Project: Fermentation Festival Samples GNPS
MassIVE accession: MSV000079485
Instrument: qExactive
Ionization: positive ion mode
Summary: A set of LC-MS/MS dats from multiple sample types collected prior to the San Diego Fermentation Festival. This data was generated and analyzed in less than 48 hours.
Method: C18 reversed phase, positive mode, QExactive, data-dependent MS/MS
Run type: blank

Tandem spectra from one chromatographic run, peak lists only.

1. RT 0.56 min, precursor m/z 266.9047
       MZ        RA
 243.8889       100
 215.8939        49
 233.9042        27
 238.9139         8
 261.8996         7
 205.9111         6
 225.8786         4
 187.8992         4
 210.9200         2
 266.9044         2

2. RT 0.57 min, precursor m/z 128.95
       MZ        RA
 128.9508       100
 114.9713        10
 111.0807         6
 105.9555         5
 103.9429         2
 101.0600         1
 123.9657         1
 111.0440         1
 111.1174         1
 110.9756         1

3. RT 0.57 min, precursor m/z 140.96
       MZ        RA
 112.9669       100
 117.9459        65
 117.9662        57
 116.9659        32
 135.9562        25
 130.9810        19
 126.9720         8
 128.9507         4
 115.9705         4
 123.1169         4

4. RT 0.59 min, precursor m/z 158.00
       MZ        RA
 125.0026       100
 106.9922        77
 111.9686        12
 158.0033         5
 102.0915         3
 132.9786         2
 141.9782         2
 129.9859         1
 129.9787         1
 139.9632         1

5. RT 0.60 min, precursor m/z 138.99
       MZ        RA
 115.9702       100
 121.0285        31
 114.9710         5
 121.0393         4
 121.1015         3
 116.9723         3
 113.9638         2
 111.0441         2
 121.0649         2
 128.9866         2

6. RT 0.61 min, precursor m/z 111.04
       MZ        RA
 111.0806       100
 111.0445        55

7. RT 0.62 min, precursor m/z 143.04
       MZ        RA
 120.0237       100
 102.0133        15
 116.9663        12
 114.9660         8
 125.0961         7
 113.9641         5
 117.9661         4
 107.0859         4
 125.0601         4
 101.9503         3

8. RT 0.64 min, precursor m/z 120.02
       MZ        RA
 120.0237       100
 114.9710        20
 102.0133        14
 102.0915         4

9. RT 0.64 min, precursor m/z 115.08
       MZ        RA
 115.0948       100
 114.9712        40
 115.0755        37
 115.1233         4
 115.0390         3

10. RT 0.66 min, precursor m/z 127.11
       MZ        RA
 109.1015       100
 116.9664        27
 127.1119        17
 109.0650        17
 109.0288         5
 125.0549         2

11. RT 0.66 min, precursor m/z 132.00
       MZ        RA
 122.0194       100
 113.9639        50
 104.0090         5
 132.0035         3
 107.9507         3
 126.9617         2
 117.9661         2
 115.9634         2
 108.9517         2

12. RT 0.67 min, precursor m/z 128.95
       MZ        RA
 128.9508       100
 111.0806        17
 114.9713         8
 105.9555         7
 123.9656         4
 111.1173         4
 101.0603         3
 111.0443         3
 118.9632         1
 115.0215         1

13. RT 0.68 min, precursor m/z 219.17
       MZ        RA
 195.9430       100
 191.0585        39
 203.1430        27
 194.9435        27
 189.0430        16
 133.0176        16
 177.9323        11
 213.9537        10
 209.0695         9
 195.9075         5

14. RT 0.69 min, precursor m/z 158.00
       MZ        RA
 125.0026       100
 106.9922        79
 158.0034         6
 111.9686         5
 102.0916         4
 141.9780         2
 139.9819         2

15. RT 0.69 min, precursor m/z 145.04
       MZ        RA
 122.0193       100
 142.9817        14
 116.9663        12
 104.0089         4
 121.9664         4
 103.0760         1

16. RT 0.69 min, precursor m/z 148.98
       MZ        RA
 148.9769       100
 130.9664        81
 107.9507        40
 125.9610        24
 121.0285        15
 131.0493        13
 105.0390         5
 107.0856         4
 103.0547         4
 115.9702         2

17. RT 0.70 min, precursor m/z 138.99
       MZ        RA
 115.9701       100
 121.0285        24
 114.9712         3
 121.1012         2
 111.0442         2
 121.0650         1

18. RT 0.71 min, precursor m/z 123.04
       MZ        RA
 117.9662       100
 105.0338        88
 116.9664        37

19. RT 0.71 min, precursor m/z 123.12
       MZ        RA
 123.1169       100
 105.0340        70
 117.9664        62
 116.9664        15

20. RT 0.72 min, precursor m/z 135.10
       MZ        RA
 107.0858       100
 107.0494        56
 116.9663         8
 105.0702         5

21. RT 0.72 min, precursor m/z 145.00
       MZ        RA
 122.0193       100
 142.9817        17
 116.9663        14
 144.9973         5
 104.0090         5
 121.9661         3

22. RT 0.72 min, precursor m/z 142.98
       MZ        RA
 120.0237       100
 116.9663        32
 142.9801        20
 125.0960        16
 102.0133        12
 117.9660        10
 140.9868         7
 118.9626         7
 107.0858         7
 114.9656         5

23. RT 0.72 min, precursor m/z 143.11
       MZ        RA
 120.0237       100
 116.9664        35
 125.0961        18
 102.0134        15
 143.1067        12
 117.9660        10
 114.9637         9
 118.9625         8
 107.0856         7
 140.9852         5

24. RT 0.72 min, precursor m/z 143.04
       MZ        RA
 120.0237       100
 116.9665        22
 102.0132        13
 125.0964        12
 117.9662         9
 107.0858         6
 114.9654         5
 140.9848         5
 125.0599         4
 118.9632         4

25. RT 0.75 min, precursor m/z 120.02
       MZ        RA
 120.0237       100
 114.9710        23
 102.0135        15
 102.0918         2

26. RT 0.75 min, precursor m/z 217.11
       MZ        RA
 193.9471       100
 173.0805        49
 155.0700        43
 129.0699        29
 111.0442        27
 206.9349        19
 175.9368         5
 129.0548         4
 101.0601         3
 147.0809         3

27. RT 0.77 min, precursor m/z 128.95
       MZ        RA
 128.9507       100
 111.0806        21
 114.9714         8
 101.0600         6
 105.9553         6
 111.1168         4
 111.0443         2
 123.9656         2

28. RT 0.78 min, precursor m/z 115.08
       MZ        RA
 114.9711       100
 115.0948        67
 115.0756        55
 115.0391         5
 115.1234         4

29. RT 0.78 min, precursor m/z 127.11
       MZ        RA
 109.1014       100
 116.9663        35
 127.1119        20
 109.0652        18
 109.0286         5

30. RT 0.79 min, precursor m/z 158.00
       MZ        RA
 125.0026       100
 106.9923        82
 102.0917         5
 158.0037         4
 111.9686         4
 139.9827         2
 141.9780         1

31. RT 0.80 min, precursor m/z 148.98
       MZ        RA
 148.9770       100
 130.9664        80
 107.9508        44
 125.9612        27
 121.0285        24
 131.0491        14
 115.9700         6
 121.1016         3
 138.9858         2
 105.0340         2

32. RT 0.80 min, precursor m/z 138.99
       MZ        RA
 115.9702       100
 121.0285        22
 114.9712         3
 121.1012         3
 111.0444         1

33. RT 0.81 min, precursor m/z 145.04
       MZ        RA
 122.0193       100
 142.9817        33
 116.9663        28
 104.0090         4
 121.9662         3
 103.0756         3
 127.1114         1
 117.0702         1
 118.9631         1

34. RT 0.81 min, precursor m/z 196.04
       MZ        RA
 144.9609       100
 171.0129        82
 173.0285        78
 116.9664        76
 142.9818        53
 172.9921        44
 144.9975        10
 126.9507         9
 178.1670         8
 154.9815         7

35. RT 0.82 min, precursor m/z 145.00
       MZ        RA
 122.0194       100
 142.9817        36
 116.9664        27
 144.9974        10
 104.0087         6
 121.9662         3
 103.0758         2

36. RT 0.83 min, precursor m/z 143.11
       MZ        RA
 120.0237       100
 116.9664        65
 125.0963        29
 143.1066        22
 117.9663        21
 140.9869        19
 102.0133        18
 107.0861        16
 118.9631        15
 125.0595        11

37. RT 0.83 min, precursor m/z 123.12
       MZ        RA
 123.1169       100
 105.0338        99
 117.9663        57
 116.9662        10

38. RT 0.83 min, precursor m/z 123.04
       MZ        RA
 105.0338       100
 117.9662        53
 116.9663        22

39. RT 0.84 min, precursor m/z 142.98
       MZ        RA
 120.0237       100
 116.9663        64
 142.9804        31
 125.0963        22
 117.9665        15
 102.0133        15
 140.9865        14
 107.0858        12
 118.9628        11
 119.9615         6

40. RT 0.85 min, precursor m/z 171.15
       MZ        RA
 171.1492       100
 141.9702        79
 142.9783        47
 147.9568        25
 116.9665        18
 156.9576        13
 153.1271        11
 118.9546        11
 107.0858         9
 119.9621         9

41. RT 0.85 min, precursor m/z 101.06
       MZ        RA
 101.0600       100
 101.0793        46
 101.0348         4

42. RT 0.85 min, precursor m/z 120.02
       MZ        RA
 120.0237       100
 102.0132        13
 114.9710        11
 102.0914         3

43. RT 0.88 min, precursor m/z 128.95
       MZ        RA
 128.9507       100
 111.0807        22
 114.9713         8
 101.0602         7
 111.0442         7
 105.9553         6
 123.9660         4
 111.1171         3
 106.9789         1
 118.9636         1

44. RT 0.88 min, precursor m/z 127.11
       MZ        RA
 109.1014       100
 116.9663        28
 109.0650        20
 127.1117        19
 109.0290         2
 107.0858         1
 113.1298         1

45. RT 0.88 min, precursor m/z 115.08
       MZ        RA
 115.0949       100
 114.9711        96
 115.0756        77
 115.0392         5
 115.1227         3

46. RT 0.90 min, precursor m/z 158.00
       MZ        RA
 125.0026       100
 106.9922        74
 158.0035         5
 102.0915         4
 111.9686         4

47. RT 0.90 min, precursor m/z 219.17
       MZ        RA
 219.1740       100
 195.9431        48
 191.0586        19
 203.1427        13
 194.9432         9
 189.0434         6
 133.0168         6
 213.9530         2
 177.9328         2
 151.0279         2

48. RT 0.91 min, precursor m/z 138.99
       MZ        RA
 115.9701       100
 121.0285        22
 114.9711         2
 121.1013         2
 111.0443         2

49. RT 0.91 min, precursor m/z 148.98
       MZ        RA
 148.9769       100
 130.9664        82
 107.9507        40
 121.0286        27
 131.0494        24
 125.9609        20
 115.9703         9
 121.0648         4
 105.0338         3
 107.0856         3

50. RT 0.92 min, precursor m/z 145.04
       MZ        RA
 122.0193       100
 142.9817        20
 116.9663        18
 104.0090         5
 121.9662         3

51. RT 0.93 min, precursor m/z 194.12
       MZ        RA
 170.9729       100
 141.9703        48
 194.1175        42
 142.9779        26
 135.0440        15
 156.9572        10
 147.9568         8
 152.9623         7
 118.9545         6
 119.9627         4

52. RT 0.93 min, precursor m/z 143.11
       MZ        RA
 120.0237       100
 116.9663        28
 125.0962        19
 102.0132        11
 143.1063        10
 117.9661         8
 118.9628         7
 107.0857         7
 140.9855         6
 114.9710         5

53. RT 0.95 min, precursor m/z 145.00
       MZ        RA
 122.0193       100
 142.9817        14
 116.9664        11
 104.0090         4
 144.9970         4
 121.9662         3
 103.0756         1

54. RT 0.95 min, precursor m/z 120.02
       MZ        RA
 120.0237       100
 114.9710        25
 102.0134        14
 102.0918         2

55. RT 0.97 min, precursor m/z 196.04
       MZ        RA
 144.9609       100
 171.0129        87
 173.0286        84
 116.9663        75
 142.9817        58
 172.9920        43
 144.9969        10
 126.9504         9
 178.1671         8
 172.9760         8

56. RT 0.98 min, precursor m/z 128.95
       MZ        RA
 128.9508       100
 111.0808        27
 105.9554         8
 111.0441         7
 101.0600         6
 114.9714         6
 111.1171         6
 123.9662         2
 103.9432         2
 115.0280         1

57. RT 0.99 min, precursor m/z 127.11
       MZ        RA
 109.1014       100
 116.9663        24
 127.1117        17
 109.0650        15
 109.0288         1
 110.9297         1

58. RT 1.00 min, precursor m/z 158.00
       MZ        RA
 125.0026       100
 106.9922        77
 102.0917         5
 158.0036         4
 111.9687         2
 141.9785         2

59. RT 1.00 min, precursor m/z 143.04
       MZ        RA
 120.0237       100
 116.9662        18
 102.0133        16
 125.0961        10
 107.0857         6
 117.9662         6
 140.9855         4
 118.9632         4
 119.9622         3
 125.0599         2

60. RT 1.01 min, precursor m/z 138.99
       MZ        RA
 115.9701       100
 121.0285        21
 114.9710         3
 121.1010         2
